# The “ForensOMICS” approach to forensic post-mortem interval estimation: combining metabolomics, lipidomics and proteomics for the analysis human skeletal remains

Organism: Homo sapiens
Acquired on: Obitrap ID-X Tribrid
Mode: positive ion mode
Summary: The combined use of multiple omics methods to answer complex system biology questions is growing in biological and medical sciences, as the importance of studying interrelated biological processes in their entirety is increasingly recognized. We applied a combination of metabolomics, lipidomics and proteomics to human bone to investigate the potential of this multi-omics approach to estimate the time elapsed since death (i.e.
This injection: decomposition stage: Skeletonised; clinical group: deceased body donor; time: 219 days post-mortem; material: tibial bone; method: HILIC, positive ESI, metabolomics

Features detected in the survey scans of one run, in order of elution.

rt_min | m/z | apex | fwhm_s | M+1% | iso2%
10.34 | 424.8963 | 5.2e4 | 11 | - | -
10.34 | 533.7165 | 4.6e4 | 5 | - | -
10.34 | 549.0610 | 4.6e4 | 2 | - | -
10.34 | 708.5095 | 4.5e4 | 11 | - | -
10.34 | 555.3520 | 4.2e4 | 2 | - | -
10.34 | 322.1477 | 4.1e4 | 5 | - | -
10.34 | 383.1922 | 3.9e4 | 10 | - | -
10.34 | 519.0414 | 3.6e4 | 5 | - | -
10.36 | 158.9636 | 7.6e4 | 19 | - | -
10.38 | 121.9657 | 6.3e4 | 36 | - | -
10.38 | 364.1584 | 4.3e4 | 5 | - | -
10.40 | 191.4658 | 4.5e4 | 7 | 41 | -
10.40 | 362.9257 | 3.9e4 | 12 | - | -
10.40 | 294.9380 | 3.8e4 | 13 | - | -
10.41 | 125.9858 | 1.8e5 | 2 | - | -
10.44 | 212.1387 | 2.6e5 | 3 | 11 | -
10.44 | 168.1489 | 8.6e4 | 3 | - | -
10.44 | 372.2589 | 8.6e4 | 65 | 18 | -
10.53 | 125.9858 | 2.0e5 | 8 | - | -
10.56 | 365.1053 | 9.9e4 | 5 | - | -
10.63 | 125.9858 | 2.1e5 | 8 | - | -
10.67 | 287.1341 | 7.5e4 | 5 | - | -
10.70 | 191.0397 | 7.8e4 | 6 | - | -
10.70 | 338.1426 | 4.0e4 | 3 | - | -
10.71 | 130.0494 | 1.1e5 | 5 | - | -
10.71 | 281.9037 | 7.1e4 | 57 | - | -
10.72 | 154.1334 | 2.4e5 | 4 | 7 | -
10.72 | 220.1050 | 1.1e5 | 5 | - | -
10.72 | 147.0759 | 6.8e4 | 6 | - | -
10.72 | 173.4593 | 4.2e4 | 7 | - | -
10.78 | 278.0796 | 5.5e4 | 3 | - | -
10.79 | 220.9339 | 1.2e5 | 39 | - | -
10.79 | 152.9466 | 5.1e4 | 36 | - | -
10.79 | 164.9199 | 5.1e4 | 10 | - | -
10.80 | 288.9210 | 2.0e5 | 25 | - | -
10.80 | 349.8913 | 4.6e4 | 57 | - | -
10.80 | 478.9737 | 4.0e4 | 6 | - | -
10.84 | 255.1922 | 3.9e4 | 5 | - | -
10.86 | 184.9849 | 1.5e5 | 10 | - | -
10.86 | 140.9952 | 6.3e4 | 9 | - | -
10.86 | 186.9804 | 5.3e4 | 10 | - | -
10.86 | 161.9690 | 4.3e4 | 9 | - | -
10.88 | 306.8919 | 8.0e4 | 9 | - | -
10.88 | 521.7711 | 5.3e4 | 10 | - | -
10.88 | 343.8744 | 4.5e4 | 46 | - | -
10.91 | 494.8106 | 2.0e5 | 6 | 14 | -
10.91 | 303.8827 | 1.5e5 | 10 | 8 | -
10.91 | 471.7946 | 1.2e5 | 6 | - | -
10.91 | 139.9874 | 7.8e4 | 11 | - | -
10.91 | 470.8108 | 7.3e4 | 5 | - | -
10.91 | 143.9585 | 6.1e4 | 10 | - | -
10.91 | 453.7840 | 6.0e4 | 2 | - | -
10.91 | 492.8152 | 3.6e4 | 7 | - | -
11.07 | 220.4842 | 4.1e4 | 7 | - | -
11.08 | 125.9858 | 2.7e5 | 29 | 4 | -
11.10 | 220.1497 | 7.9e4 | 8 | - | -
11.18 | 760.1306 | 1.9e5 | 6 | - | -
11.18 | 775.2063 | 1.3e5 | 6 | 31 | -
11.18 | 791.1718 | 4.8e4 | 6 | - | -
11.19 | 708.2228 | 1.4e5 | 5 | 28 | -
11.19 | 414.0449 | 3.8e4 | 5 | - | -
11.19 | 770.1930 | 3.8e4 | 5 | - | -
11.19 | 540.9560 | 3.6e4 | 7 | - | -
11.20 | 685.2375 | 7.3e4 | 4 | 30 | -
11.21 | 325.1119 | 1.8e5 | 4 | - | -
11.21 | 388.1809 | 6.1e4 | 5 | - | -
11.21 | 275.9918 | 4.9e4 | 6 | - | -
11.21 | 704.2108 | 4.8e4 | 3 | 25 | -
11.21 | 305.1562 | 3.7e4 | 11 | - | -
11.22 | 396.0343 | 2.9e5 | 6 | 16 | -
11.22 | 427.0749 | 2.8e5 | 7 | 14 | -
11.22 | 442.0395 | 1.7e5 | 6 | 19 | -
11.22 | 769.1893 | 1.4e5 | 5 | - | -
11.22 | 173.4604 | 6.7e4 | 3 | - | -
11.22 | 761.1337 | 5.3e4 | 6 | - | -
11.22 | 445.0477 | 4.5e4 | 6 | - | -
11.22 | 367.1098 | 3.9e4 | 6 | - | -
11.22 | 437.0606 | 3.6e4 | 7 | - | -
11.26 | 433.0920 | 2.2e5 | 9 | 15 | -
11.26 | 532.0084 | 8.7e4 | 4 | 31 | -
11.26 | 464.0212 | 7.4e4 | 9 | 19 | -
11.26 | 449.0571 | 6.9e4 | 8 | - | -
11.26 | 495.0622 | 4.6e4 | 9 | - | -
11.26 | 501.0792 | 4.2e4 | 4 | - | -
11.26 | 517.0440 | 3.9e4 | 4 | - | -
11.27 | 548.3918 | 5.4e4 | 12 | - | -
11.27 | 525.9914 | 4.4e4 | 8 | 29 | -
11.29 | 460.3110 | 5.1e4 | 12 | - | -
11.29 | 775.4835 | 4.9e4 | 5 | 63 | -
11.30 | 145.0967 | 2.8e5 | 127 | - | -
11.30 | 432.2794 | 2.2e5 | 81 | - | -
11.30 | 372.2590 | 9.5e4 | 10 | - | -
11.30 | 483.3758 | 5.5e4 | 7 | - | -
11.30 | 173.4630 | 4.4e4 | 5 | - | -
11.30 | 592.4182 | 4.3e4 | 5 | - | -
11.33 | 523.3345 | 4.4e4 | 5 | - | -
11.37 | 328.2320 | 8.1e4 | 17 | - | -
11.37 | 284.2059 | 6.9e4 | 22 | - | -
11.37 | 416.2849 | 6.4e4 | 12 | - | -
11.37 | 552.6849 | 4.2e4 | 5 | - | -
11.37 | 504.3369 | 3.9e4 | 18 | - | -
11.39 | 281.9037 | 5.8e4 | 46 | - | -
11.43 | 173.4616 | 3.8e4 | 3 | - | -
11.56 | 471.7946 | 2.5e5 | 2 | - | -
11.56 | 303.8828 | 1.5e5 | 20 | - | -
11.56 | 470.8107 | 1.2e5 | 3 | - | -
11.56 | 453.7841 | 9.7e4 | 3 | - | -
11.56 | 492.8156 | 8.6e4 | 3 | - | -
11.56 | 306.8920 | 5.5e4 | 18 | - | -
11.56 | 521.7712 | 3.7e4 | 20 | - | -
11.61 | 226.9508 | 9.0e4 | 57 | - | -
11.61 | 158.9636 | 4.3e4 | 54 | - | -
11.71 | 356.9087 | 6.5e4 | 44 | - | -
11.71 | 424.8962 | 3.9e4 | 33 | - | -
11.74 | 494.8102 | 1.2e5 | 5 | - | -
11.74 | 303.8827 | 1.1e5 | 6 | - | -
11.74 | 471.7944 | 5.4e4 | 6 | - | -
11.74 | 470.8104 | 4.0e4 | 5 | - | -
11.74 | 538.0094 | 3.9e4 | 14 | - | -
11.76 | 533.7163 | 3.7e4 | 13 | - | -
11.80 | 384.1497 | 4.0e4 | 4 | - | -
11.84 | 121.9657 | 6.8e4 | 65 | - | -
11.92 | 220.9339 | 1.3e5 | 70 | - | -
11.92 | 350.8918 | 5.2e4 | 56 | - | -
11.92 | 282.9042 | 5.1e4 | 59 | - | -
11.92 | 791.5575 | 6.6e4 | 23 | - | -
11.92 | 152.9466 | 5.3e4 | 74 | - | -
11.92 | 173.4611 | 5.1e4 | 2 | - | -
11.92 | 592.4178 | 3.6e4 | 5 | - | -
11.93 | 343.8744 | 4.5e4 | 75 | - | -
11.95 | 288.9210 | 1.8e5 | 70 | - | -
12.00 | 567.0257 | 3.8e4 | 3 | - | -
12.06 | 418.8793 | 3.6e4 | 47 | - | -
12.07 | 534.0512 | 4.6e4 | 5 | - | -
12.26 | 173.4612 | 4.6e4 | 4 | - | -
12.31 | 522.2016 | 3.7e4 | 5 | - | -
12.40 | 294.8775 | 4.4e4 | 41 | - | -
12.43 | 287.8601 | 5.4e4 | 20 | - | -
12.43 | 173.4599 | 4.9e4 | 5 | - | -
12.43 | 362.8651 | 3.7e4 | 43 | - | -
12.46 | 240.1798 | 5.9e4 | 54 | - | -
12.47 | 143.9964 | 1.2e5 | 77 | - | -
12.48 | 144.9564 | 4.5e4 | 9 | - | -
12.49 | 164.9200 | 1.2e5 | 20 | - | -
12.49 | 184.9850 | 9.8e4 | 14 | - | -
12.49 | 226.8903 | 6.5e4 | 19 | - | -
12.49 | 204.9084 | 5.1e4 | 7 | - | -
12.51 | 185.9828 | 4.1e4 | 9 | - | -
12.53 | 222.9189 | 3.6e4 | 13 | - | -
12.55 | 284.8690 | 4.5e4 | 9 | - | -
12.56 | 262.8870 | 1.4e5 | 21 | - | -
12.56 | 382.8368 | 5.4e4 | 5 | - | -
12.57 | 494.8106 | 1.4e5 | 2 | - | -
12.57 | 471.7944 | 9.1e4 | 2 | - | -
12.57 | 139.9874 | 7.3e4 | 13 | - | -
12.57 | 275.8875 | 6.1e4 | 2 | - | -
12.57 | 186.9804 | 5.2e4 | 13 | - | -
12.57 | 143.9585 | 4.8e4 | 13 | - | -
12.57 | 355.8470 | 4.6e4 | 10 | - | -
12.57 | 236.9467 | 4.5e4 | 9 | - | -
12.57 | 140.9952 | 4.4e4 | 13 | - | -
12.57 | 453.7840 | 3.7e4 | 5 | - | -
12.58 | 371.8645 | 8.4e4 | 17 | - | -
12.59 | 257.9316 | 4.9e4 | 10 | - | -
12.60 | 248.0209 | 5.9e4 | 6 | - | -
12.61 | 597.9574 | 3.9e4 | 6 | - | -
12.61 | 363.0150 | 3.6e4 | 6 | - | -
12.62 | 252.9763 | 6.3e4 | 7 | - | -
12.63 | 381.8736 | 1.9e5 | 8 | - | -
12.63 | 366.9091 | 1.2e5 | 8 | - | -
12.63 | 386.8290 | 9.2e4 | 12 | - | -
12.63 | 292.9412 | 7.1e4 | 16 | - | -
12.63 | 283.9057 | 6.7e4 | 10 | - | -
12.63 | 486.8577 | 6.4e4 | 9 | - | -
12.63 | 501.8223 | 6.3e4 | 7 | - | -
12.63 | 403.8552 | 6.2e4 | 9 | - | -
12.63 | 481.9022 | 6.0e4 | 8 | - | -
12.63 | 367.9707 | 5.8e4 | 7 | - | -
12.63 | 496.8670 | 5.7e4 | 5 | - | -
12.63 | 269.9253 | 5.5e4 | 12 | - | -
12.63 | 601.8510 | 4.4e4 | 8 | - | -
12.63 | 482.9639 | 4.3e4 | 6 | - | -
12.63 | 398.8999 | 4.2e4 | 7 | - | -
12.63 | 712.9507 | 4.2e4 | 6 | - | -
12.63 | 158.9608 | 4.1e4 | 14 | - | -
12.63 | 137.9827 | 4.0e4 | 7 | - | -
12.63 | 372.9260 | 3.7e4 | 8 | - | -
12.66 | 288.8610 | 3.7e4 | 21 | - | -
12.67 | 195.9581 | 4.9e4 | 23 | - | -
12.69 | 218.9740 | 9.6e4 | 22 | - | -
12.70 | 533.7161 | 4.0e4 | 28 | - | -
12.70 | 491.8130 | 3.8e4 | 16 | - | -
12.72 | 464.3723 | 4.5e4 | 8 | - | -
12.74 | 297.8965 | 6.5e4 | 20 | - | -
12.75 | 142.9381 | 1.5e5 | 22 | - | -
12.81 | 376.8198 | 6.0e4 | 13 | - | -
12.81 | 226.8903 | 5.7e4 | 8 | - | -
12.81 | 284.8690 | 4.6e4 | 7 | - | -
12.81 | 177.9475 | 3.8e4 | 21 | - | -
12.82 | 287.8600 | 5.1e4 | 10 | - | -
12.84 | 164.9200 | 8.1e4 | 10 | - | -
12.86 | 151.0347 | 2.1e5 | 3 | - | -
12.89 | 123.0398 | 1.4e5 | 2 | - | -
12.90 | 316.9764 | 8.3e4 | 7 | - | -
12.90 | 221.0070 | 4.7e4 | 9 | - | -
12.90 | 426.8997 | 4.2e4 | 6 | - | -
12.90 | 179.9805 | 3.7e4 | 9 | - | -
12.91 | 146.0293 | 2.0e5 | 6 | 14 | 14
12.91 | 100.0240 | 8.4e4 | 6 | - | -
12.91 | 339.9664 | 7.8e4 | 5 | - | -
12.91 | 250.9491 | 7.2e4 | 7 | - | -
12.91 | 332.9629 | 4.6e4 | 4 | - | -
12.91 | 291.9756 | 3.9e4 | 7 | - | -
12.92 | 202.9965 | 2.6e5 | 9 | 11 | 18
12.92 | 272.9409 | 1.5e5 | 8 | 17 | 23
12.92 | 239.9658 | 1.4e5 | 9 | 14 | -
12.92 | 138.0270 | 1.0e5 | 6 | - | -
12.92 | 314.9524 | 8.3e4 | 5 | - | -
12.92 | 412.9204 | 5.7e4 | 4 | 39 | -
12.92 | 216.9499 | 5.0e4 | 8 | - | -
12.92 | 218.9829 | 4.9e4 | 4 | - | -
12.92 | 413.8697 | 4.9e4 | 4 | 45 | 32
12.92 | 300.9356 | 4.6e4 | 6 | - | -
12.92 | 311.9693 | 4.6e4 | 6 | - | -
12.92 | 249.9248 | 4.6e4 | 6 | - | -
12.92 | 340.9157 | 4.4e4 | 7 | - | -
12.92 | 498.9053 | 3.9e4 | 5 | - | -
12.93 | 129.0196 | 2.8e5 | 6 | 9 | -
12.93 | 123.0399 | 2.5e5 | 3 | 10 | 12
12.93 | 337.9683 | 2.2e5 | 5 | - | -
12.93 | 155.0296 | 1.8e5 | 6 | 11 | 18
12.93 | 114.0032 | 1.4e5 | 5 | - | -
12.93 | 410.9225 | 1.1e5 | 4 | - | -
12.93 | 338.9698 | 9.5e4 | 5 | - | -
12.93 | 355.9793 | 9.1e4 | 5 | - | -
12.93 | 268.9596 | 8.6e4 | 7 | - | -
12.93 | 132.0137 | 8.4e4 | 6 | - | -
12.93 | 293.9605 | 6.7e4 | 7 | 26 | 33
12.93 | 411.9237 | 6.6e4 | 4 | - | -
12.93 | 170.0405 | 5.2e4 | 6 | - | -
12.93 | 382.9405 | 5.1e4 | 6 | - | -
12.93 | 200.9723 | 4.2e4 | 4 | - | -
12.93 | 315.9534 | 4.1e4 | 4 | - | -
12.93 | 356.9803 | 4.0e4 | 4 | - | -
12.93 | 257.9763 | 4.0e4 | 9 | - | -
12.93 | 496.9073 | 3.8e4 | 4 | - | -
12.93 | 353.9462 | 3.7e4 | 7 | - | -
12.93 | 269.9605 | 3.6e4 | 4 | - | -
12.93 | 316.9499 | 3.6e4 | 4 | - | -
12.93 | 357.9768 | 3.6e4 | 5 | - | -
12.94 | 364.9300 | 5.3e4 | 6 | - | -
12.94 | 239.0156 | 4.5e4 | 7 | - | -
12.97 | 318.9363 | 4.2e4 | 11 | 33 | 26
12.98 | 297.9319 | 6.0e4 | 10 | 26 | 33
13.01 | 266.9266 | 4.1e4 | 24 | - | -
13.18 | 303.8827 | 7.8e4 | 14 | - | -
13.18 | 416.2846 | 5.0e4 | 19 | - | -
13.18 | 287.8600 | 4.8e4 | 30 | - | -
13.21 | 142.9381 | 5.6e4 | 30 | - | -
13.23 | 118.0858 | 2.5e5 | 43 | - | -
13.23 | 372.2587 | 5.1e4 | 29 | - | -
13.26 | 494.8106 | 7.9e4 | 2 | - | -
13.26 | 471.7945 | 5.0e4 | 4 | - | -
13.29 | 262.8870 | 4.2e4 | 18 | - | -
13.32 | 164.9200 | 6.9e4 | 27 | - | -
13.35 | 303.8827 | 8.4e4 | 5 | - | -
13.35 | 494.8103 | 6.7e4 | 2 | - | -
13.35 | 471.7944 | 3.9e4 | 5 | - | -
13.37 | 328.2319 | 5.1e4 | 38 | - | -
13.43 | 294.8774 | 4.7e4 | 28 | - | -
13.48 | 204.9083 | 4.7e4 | 33 | - | -
13.56 | 220.9338 | 8.6e4 | 22 | - | -
13.56 | 288.9208 | 8.4e4 | 26 | - | -
13.56 | 226.8902 | 6.1e4 | 32 | - | -
13.57 | 284.2058 | 5.0e4 | 39 | - | -
13.57 | 356.8480 | 4.1e4 | 16 | - | -
13.59 | 418.8790 | 4.1e4 | 10 | - | -
13.59 | 343.8743 | 3.9e4 | 11 | - | -
13.63 | 239.9658 | 5.9e4 | 25 | - | -
13.64 | 121.9657 | 9.6e4 | 180 | - | -
13.64 | 259.9365 | 5.3e4 | 12 | - | -
13.64 | 548.7757 | 4.3e4 | 24 | - | -
13.64 | 336.8858 | 3.7e4 | 17 | - | -
13.64 | 380.8962 | 3.6e4 | 14 | - | -
13.65 | 385.9016 | 2.7e5 | 11 | - | -
13.65 | 412.8622 | 2.5e5 | 21 | - | -
13.65 | 604.7894 | 2.4e5 | 10 | 14 | -
13.65 | 542.8191 | 1.6e5 | 16 | 12 | -
13.65 | 448.8332 | 1.2e5 | 12 | - | -
13.65 | 734.7467 | 1.1e5 | 9 | 19 | 11
13.65 | 250.9379 | 1.0e5 | 14 | - | -
13.65 | 492.8426 | 9.7e4 | 9 | - | -
13.65 | 218.9097 | 8.7e4 | 6 | - | -
13.65 | 672.7767 | 7.8e4 | 12 | - | -
13.65 | 168.0156 | 7.4e4 | 15 | - | -
13.65 | 461.8021 | 7.0e4 | 19 | - | -
13.65 | 478.8250 | 6.3e4 | 8 | - | -
13.65 | 300.9146 | 6.2e4 | 21 | - | -
13.65 | 480.7889 | 6.1e4 | 12 | - | -
13.65 | 430.3666 | 5.4e4 | 5 | - | -
13.65 | 864.7037 | 4.6e4 | 9 | - | -
13.65 | 740.7034 | 4.3e4 | 8 | - | -
13.65 | 348.8676 | 4.1e4 | 11 | - | -
13.65 | 350.8311 | 4.1e4 | 16 | - | -
13.65 | 708.7473 | 4.0e4 | 11 | - | -
13.65 | 129.9808 | 8.9e4 | 13 | - | -
13.65 | 318.8752 | 6.2e4 | 17 | - | -
13.65 | 391.8580 | 5.9e4 | 17 | - | -
13.65 | 521.8149 | 4.8e4 | 17 | - | -
13.65 | 171.0052 | 3.8e4 | 11 | - | -
13.66 | 126.9891 | 2.1e5 | 16 | 14 | -
13.66 | 129.9787 | 1.4e5 | 17 | - | -
13.66 | 273.9538 | 1.4e5 | 11 | - | -
13.66 | 144.9916 | 9.3e4 | 12 | 11 | -
13.66 | 610.7462 | 6.4e4 | 12 | - | -
13.66 | 185.0228 | 5.0e4 | 17 | - | -
13.66 | 458.8548 | 3.8e4 | 14 | - | -
13.67 | 118.0858 | 1.4e5 | 4 | - | -
13.67 | 307.9050 | 9.0e4 | 23 | - | -
13.67 | 578.7900 | 7.1e4 | 11 | - | -
13.67 | 177.9476 | 5.0e4 | 19 | - | -
13.67 | 236.9203 | 3.9e4 | 14 | - | -
13.68 | 162.0070 | 6.1e4 | 23 | - | -
13.68 | 516.8199 | 5.8e4 | 24 | - | -
13.68 | 646.7773 | 3.6e4 | 17 | - | -
13.69 | 127.9818 | 5.8e4 | 14 | - | -
13.70 | 112.9780 | 1.0e5 | 17 | - | -
13.70 | 102.9699 | 8.8e4 | 21 | - | -
13.71 | 802.7336 | 4.2e4 | 11 | - | -
13.72 | 325.9155 | 4.2e4 | 23 | - | -
13.73 | 386.8633 | 7.3e4 | 35 | - | -
13.73 | 173.4605 | 4.6e4 | 3 | - | -
13.73 | 405.8448 | 4.3e4 | 25 | - | -
13.73 | 125.9806 | 4.2e4 | 8 | - | -
13.74 | 529.7887 | 4.1e4 | 27 | - | -
13.75 | 118.0858 | 1.4e5 | 5 | - | -
13.75 | 480.8491 | 6.8e4 | 32 | - | -
13.80 | 494.8107 | 4.4e4 | 4 | - | -
13.81 | 118.0859 | 1.7e5 | 4 | - | -
13.82 | 275.8867 | 7.1e4 | 27 | - | -
13.90 | 118.0858 | 1.5e5 | 5 | 7 | -
14.01 | 118.0858 | 1.9e5 | 13 | - | -
14.01 | 303.8828 | 4.8e4 | 4 | - | -
14.01 | 471.7945 | 4.3e4 | 4 | - | -
14.02 | 494.8104 | 6.5e4 | 4 | - | -
14.11 | 494.8104 | 8.9e4 | 2 | - | -
14.11 | 303.8827 | 7.3e4 | 2 | - | -
14.11 | 471.7944 | 7.2e4 | 3 | - | -
14.17 | 494.8107 | 5.1e4 | 2 | - | -
14.26 | 173.4607 | 4.7e4 | 6 | - | -
14.31 | 494.8106 | 7.1e4 | 2 | - | -
14.31 | 471.7949 | 5.2e4 | 2 | - | -
14.36 | 118.0858 | 2.3e5 | 22 | - | -
14.40 | 303.8828 | 7.3e4 | 5 | - | -
14.40 | 184.9850 | 6.8e4 | 7 | - | -
14.41 | 494.8105 | 9.3e4 | 4 | - | -
14.41 | 471.7946 | 6.8e4 | 4 | - | -
14.41 | 173.4605 | 5.1e4 | 3 | - | -
14.42 | 127.0579 | 1.0e5 | 45 | - | -
14.63 | 494.8105 | 7.9e4 | 2 | - | -
14.63 | 471.7944 | 5.1e4 | 2 | - | -
14.70 | 173.4619 | 6.4e4 | 4 | - | -
14.78 | 471.7946 | 5.0e4 | 2 | - | -
